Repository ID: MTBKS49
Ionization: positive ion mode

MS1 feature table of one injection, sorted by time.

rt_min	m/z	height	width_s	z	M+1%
14.32	662.396	6.1e1	5	-	-
14.32	905.479	8.5e1	10	1	52
14.32	689.277	8.2e1	16	1	51
14.32	499.328	7.7e1	10	-	-
14.32	852.408	7.3e1	4	-	-
14.32	902.478	6.4e1	4	-	-
14.33	609.446	6.8e1	6	-	-
14.34	462.220	7.5e1	11	-	-
14.34	807.425	7.3e1	9	-	-
14.34	963.512	5.8e1	4	-	-
14.34	427.194	5.4e1	7	-	-
14.34	671.405	5.4e1	5	-	-
14.35	829.460	1.3e2	18	1	61
14.35	912.576	1.1e2	5	1	56
14.35	845.470	1.0e2	8	1	50
14.35	880.534	6.6e1	4	-	-
14.36	672.270	8.9e1	6	-	-
14.36	673.277	7.7e1	9	-	-
14.36	670.275	7.7e1	12	-	-
14.36	861.476	7.5e1	11	-	-
14.36	669.257	6.4e1	8	-	-
14.36	719.436	6.2e1	4	-	-
14.37	814.496	1.7e2	5	-	-
14.37	912.588	1.1e2	11	1	56
14.37	535.368	9.3e1	6	-	-
14.37	786.458	8.6e1	11	-	-
14.38	613.425	1.1e2	6	-	-
14.38	741.450	8.5e1	15	-	-
14.38	649.404	8.0e1	6	-	-
14.38	734.402	6.6e1	7	-	-
14.38	751.373	6.4e1	11	-	-
14.38	773.415	6.1e1	8	2	47
14.38	533.370	1.7e2	11	-	-
14.38	775.425	8.6e1	8	-	-
14.38	967.581	6.9e1	7	1	76
14.38	677.402	6.7e1	4	-	-
14.38	773.398	6.6e1	6	-	-
14.39	718.427	1.6e2	6	-	-
14.39	727.460	1.0e2	15	-	-
14.39	752.477	9.7e1	8	-	-
14.39	695.419	8.9e1	14	-	-
14.39	733.387	8.7e1	3	-	-
14.39	703.266	7.7e1	10	-	-
14.39	471.279	6.3e1	5	-	-
14.39	688.279	5.4e1	10	-	-
14.40	513.230	1.2e2	8	1	44
14.40	623.405	7.5e1	4	-	-
14.40	545.374	6.2e1	5	-	-
14.41	712.440	1.1e2	9	1	63
14.41	658.284	8.0e1	10	-	-
14.41	891.510	7.3e1	4	-	-
14.42	534.373	7.9e1	11	-	-
14.43	726.455	2.0e2	14	-	-
14.43	671.282	1.8e2	11	1	54
14.43	718.421	1.6e2	9	-	-
14.43	513.736	5.4e1	3	-	-
14.43	471.286	6.8e1	9	-	-
14.43	963.522	6.0e1	9	-	-
14.44	856.518	5.7e1	10	-	-
14.45	659.396	7.1e1	4	-	-
14.46	243.879	7.7e1	19	-	-
14.48	687.271	1.0e2	14	-	-
14.48	512.227	8.2e1	23	-	-
14.48	849.476	7.7e1	11	1	71
14.49	990.523	6.6e1	6	-	-
14.51	877.513	9.0e1	11	-	-
14.51	636.245	7.2e1	10	-	-
14.52	835.407	1.0e2	5	-	-
14.52	810.506	1.0e2	5	-	-
14.52	785.479	7.5e1	14	-	-
14.52	827.517	6.4e1	4	-	-
14.52	571.366	5.8e1	7	-	-
14.53	795.490	2.2e2	12	-	-
14.53	733.373	8.9e1	8	-	-
14.53	773.398	8.7e1	10	1	59
14.53	807.419	7.9e1	4	2	60
14.53	676.455	6.6e1	5	-	-
14.53	809.503	6.5e1	6	-	-
14.54	829.476	1.5e2	5	-	-
14.54	461.314	1.1e2	13	1	40
14.54	825.525	9.8e1	10	-	-
14.54	798.493	8.0e1	6	-	-
14.54	417.688	7.6e1	10	-	-
14.54	679.405	5.9e1	8	1	62
14.54	826.522	1.1e2	14	-	-
14.54	631.389	5.5e1	6	-	-
14.54	804.460	5.5e1	6	-	-
14.55	762.465	9.0e1	13	-	-
14.55	825.540	8.7e1	6	-	-
14.55	784.475	7.5e1	11	-	-
14.55	806.432	6.9e1	7	2	74
14.55	632.399	5.6e1	11	-	-
14.55	805.463	5.6e1	6	-	-
14.55	653.379	5.3e1	2	-	-
14.56	417.186	1.4e2	11	-	-
14.56	783.463	6.6e1	8	-	-
14.56	879.534	6.4e1	6	-	-
14.56	841.523	6.0e1	5	-	-
14.56	788.478	5.5e1	9	-	-
14.57	808.493	1.4e2	10	-	-
14.57	838.519	7.2e1	16	-	-
14.57	788.463	6.3e1	5	-	-
14.58	625.431	1.9e2	23	1	46
14.58	816.432	1.3e2	9	-	-
14.58	845.457	7.5e1	3	-	-
14.58	827.504	6.9e1	6	-	-
14.58	679.389	6.2e1	7	-	-
14.58	657.443	5.8e1	11	1	51
14.58	790.332	5.4e1	8	-	-
14.59	618.414	1.6e2	14	-	-
14.59	583.409	1.6e2	11	-	-
14.59	881.404	6.5e1	6	-	-
14.59	243.882	6.2e1	7	-	-
14.59	836.440	5.8e1	6	-	-
14.59	641.286	5.6e1	5	-	-
14.59	381.230	5.4e1	9	-	-
14.60	834.435	9.1e1	13	-	-
14.60	634.408	8.8e1	20	-	-
14.60	785.459	7.7e1	5	-	-
14.60	791.377	6.4e1	4	-	-
14.60	605.354	6.1e1	14	-	-
14.60	365.229	6.1e1	9	-	-
14.60	663.397	8.8e1	10	-	-
14.61	649.398	8.0e1	18	1	58
14.61	640.281	7.8e1	5	-	-
14.61	418.691	7.6e1	6	-	-
14.61	831.468	5.7e1	9	-	-
14.61	503.339	5.4e1	5	-	-
14.62	256.257	1.7e2	13	-	-
14.62	585.419	6.7e1	8	-	-
14.62	656.414	6.1e1	10	-	-
14.63	619.403	7.9e1	5	-	-
14.64	631.398	6.6e1	6	-	-
14.64	657.270	5.8e1	9	-	-
14.65	645.396	8.5e1	12	-	-
14.65	845.461	8.0e1	6	-	-
14.65	828.504	7.5e1	7	-	-
14.65	789.492	7.3e1	5	-	-
14.65	798.509	7.0e1	8	-	-
14.65	685.419	5.8e1	7	-	-
14.65	829.492	1.6e2	12	-	-
14.65	990.533	9.5e1	23	-	-
14.65	875.492	8.3e1	12	-	-
14.65	628.452	6.0e1	22	-	-
14.66	501.345	1.6e2	12	1	38
14.66	497.300	1.5e2	11	-	-
14.66	643.264	8.0e1	6	-	-
14.66	810.519	7.7e1	4	1	62
14.66	704.424	7.2e1	4	-	-
14.66	823.353	6.8e1	13	-	-
14.67	390.172	8.2e1	6	-	-
14.67	736.464	6.8e1	4	-	-
14.67	328.242	6.5e1	12	-	-
14.67	631.381	6.1e1	8	-	-
14.67	628.273	5.9e1	5	-	-
14.67	750.389	5.7e1	5	-	-
14.67	837.435	5.6e1	9	-	-
14.67	985.575	5.5e1	5	-	-
14.68	292.222	1.8e2	11	-	-
14.68	821.493	1.4e2	11	-	-
14.68	787.442	1.1e2	7	-	-
14.68	626.257	9.4e1	3	-	-
14.68	727.441	8.3e1	12	-	-
14.68	749.389	7.4e1	8	-	-
14.68	628.267	7.2e1	9	-	-
14.68	629.434	5.8e1	7	-	-
14.69	703.426	1.7e2	10	-	-
14.69	673.443	1.0e2	10	-	-
14.69	753.475	9.1e1	9	-	-
14.69	505.344	8.8e1	12	-	-
14.69	809.486	8.5e1	6	-	-
14.69	335.251	7.7e1	17	-	-
14.69	644.446	7.4e1	11	-	-
14.69	804.474	6.2e1	5	-	-
14.69	498.304	6.1e1	6	-	-
14.69	923.287	6.1e1	10	-	-
14.69	741.459	5.8e1	5	-	-
14.70	278.245	1.3e2	4	1	25
14.70	717.384	1.0e2	4	1	56
14.70	762.452	9.0e1	4	-	-
14.70	870.544	6.0e1	6	1	47
14.70	775.413	6.0e1	6	-	-
14.70	876.499	5.4e1	8	-	-
14.70	435.267	5.4e1	10	-	-
14.71	816.424	1.7e2	6	-	-
14.71	627.268	1.6e2	11	-	-
14.71	264.188	1.1e2	10	-	-
14.71	515.340	9.8e1	14	-	-
14.71	389.677	7.9e1	10	-	-
14.71	626.430	7.0e1	9	-	-
14.71	825.376	5.7e1	8	-	-
14.71	752.477	2.0e2	13	-	-
14.71	487.331	1.6e2	13	-	-
14.71	989.528	1.5e2	21	-	-
14.71	264.734	1.3e2	9	-	-
14.71	626.266	1.1e2	3	-	-
14.71	264.534	1.0e2	9	-	-
14.71	475.309	9.8e1	4	-	-
14.71	677.367	8.5e1	6	-	-
14.71	740.457	7.7e1	6	-	-
